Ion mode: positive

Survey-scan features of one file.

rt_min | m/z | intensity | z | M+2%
8.48 | 337.260 | 1.3e1 | - | -
8.48 | 125.961 | 5.7e0 | - | -
8.49 | 112.514 | 1.1e1 | - | -
8.49 | 117.971 | 4.7e0 | - | -
8.50 | 101.517 | 4.1e0 | - | -
8.52 | 113.012 | 1.3e1 | - | -
8.52 | 131.975 | 5.1e0 | - | -
8.52 | 113.064 | 1.5e1 | - | -
8.52 | 112.962 | 1.5e1 | - | -
8.52 | 114.970 | 1.5e1 | - | -
8.53 | 111.521 | 2.0e1 | - | -
8.53 | 157.990 | 4.3e0 | - | -
8.54 | 176.979 | 9.1e0 | - | -
8.54 | 139.030 | 5.3e0 | - | -
8.56 | 113.967 | 8.9e1 | - | -
8.56 | 111.986 | 3.0e1 | - | -
8.57 | 337.290 | 1.5e1 | - | -
8.57 | 101.072 | 8.1e0 | - | -
8.57 | 140.959 | 4.1e0 | - | -
8.58 | 186.959 | 6.0e1 | - | -
8.58 | 115.965 | 2.8e1 | - | -
8.58 | 112.519 | 1.0e1 | - | -
8.59 | 110.019 | 3.7e1 | - | -
8.59 | 115.969 | 3.5e1 | - | -
8.60 | 114.981 | 6.8e0 | - | -
8.61 | 141.014 | 8.8e0 | - | -
8.62 | 325.192 | 5.1e0 | - | -
8.63 | 114.069 | 8.1e0 | - | -
8.63 | 139.999 | 2.7e1 | - | -
8.63 | 538.243 | 3.0e0 | - | -
8.64 | 141.965 | 8.3e1 | - | -
8.64 | 184.995 | 1.7e1 | - | -
8.64 | 143.964 | 1.5e1 | - | -
8.65 | 111.985 | 3.0e1 | - | -
8.66 | 265.109 | 8.4e1 | - | -
8.66 | 110.021 | 3.1e1 | - | -
8.66 | 137.984 | 9.1e0 | - | -
8.67 | 113.057 | 1.2e1 | - | -
8.68 | 288.291 | 1.7e1 | - | -
8.68 | 102.092 | 1.0e1 | - | -
8.70 | 112.511 | 6.1e0 | - | -
8.71 | 139.963 | 8.5e0 | - | -
8.72 | 139.033 | 6.1e0 | - | -
8.73 | 115.967 | 3.2e1 | - | -
8.73 | 114.972 | 1.2e1 | - | -
8.73 | 149.954 | 1.0e1 | - | -
8.74 | 112.515 | 8.1e0 | - | -
8.74 | 112.017 | 6.9e1 | - | -
8.74 | 100.009 | 7.1e0 | - | -
8.76 | 128.956 | 8.4e1 | - | -
8.76 | 130.970 | 7.8e1 | 1 | -
8.76 | 154.985 | 2.0e1 | - | -
8.78 | 101.507 | 5.1e0 | - | -
8.78 | 137.970 | 4.0e0 | - | -
8.79 | 102.101 | 5.1e0 | - | -
8.79 | 124.960 | 7.1e0 | - | -
8.79 | 539.213 | 5.1e0 | - | -
8.80 | 144.986 | 9.1e0 | - | -
8.80 | 200.018 | 5.1e0 | - | -
8.81 | 157.998 | 7.1e0 | - | -
8.82 | 169.977 | 2.0e1 | - | -
8.82 | 184.993 | 1.9e1 | - | -
8.84 | 100.510 | 3.2e1 | - | -
8.84 | 143.966 | 1.9e1 | - | -
8.85 | 186.965 | 6.2e1 | - | -
8.85 | 102.090 | 7.1e0 | - | -
8.85 | 1707.754 | 5.1e0 | - | -
8.87 | 147.971 | 5.1e0 | - | -
8.89 | 171.999 | 2.3e1 | - | -
8.90 | 449.269 | 1.8e1 | - | -
8.90 | 485.294 | 1.2e1 | - | -
8.90 | 114.985 | 9.1e0 | - | -
8.90 | 101.071 | 7.1e0 | - | -
8.90 | 1469.141 | 6.3e0 | - | -
8.91 | 141.968 | 7.8e1 | - | -
8.91 | 110.518 | 6.1e0 | - | -
8.93 | 169.986 | 2.8e1 | - | -
8.94 | 101.509 | 7.9e0 | - | -
8.94 | 102.100 | 4.1e0 | - | -
8.96 | 126.964 | 1.2e1 | - | -
8.98 | 111.523 | 2.2e1 | - | -
8.99 | 186.963 | 6.0e1 | - | -
8.99 | 171.996 | 2.2e1 | - | -
9.00 | 467.288 | 3.5e1 | - | -
9.00 | 153.987 | 1.3e1 | - | -
9.01 | 111.976 | 2.2e1 | - | -
9.01 | 303.888 | 1.1e1 | - | -
9.01 | 112.515 | 9.1e0 | - | -
9.02 | 117.961 | 1.4e1 | - | -
9.02 | 137.981 | 8.6e0 | - | -
9.02 | 114.077 | 8.1e0 | - | -
9.03 | 128.953 | 6.8e1 | - | -
9.03 | 165.988 | 1.0e1 | - | -
9.03 | 100.007 | 6.1e0 | - | -
9.04 | 467.279 | 4.4e1 | - | -
9.04 | 139.990 | 2.8e1 | - | -
9.04 | 169.991 | 2.0e1 | - | -
9.06 | 128.956 | 7.6e1 | - | -
9.06 | 485.292 | 2.1e1 | - | -
9.07 | 288.291 | 9.3e1 | - | -
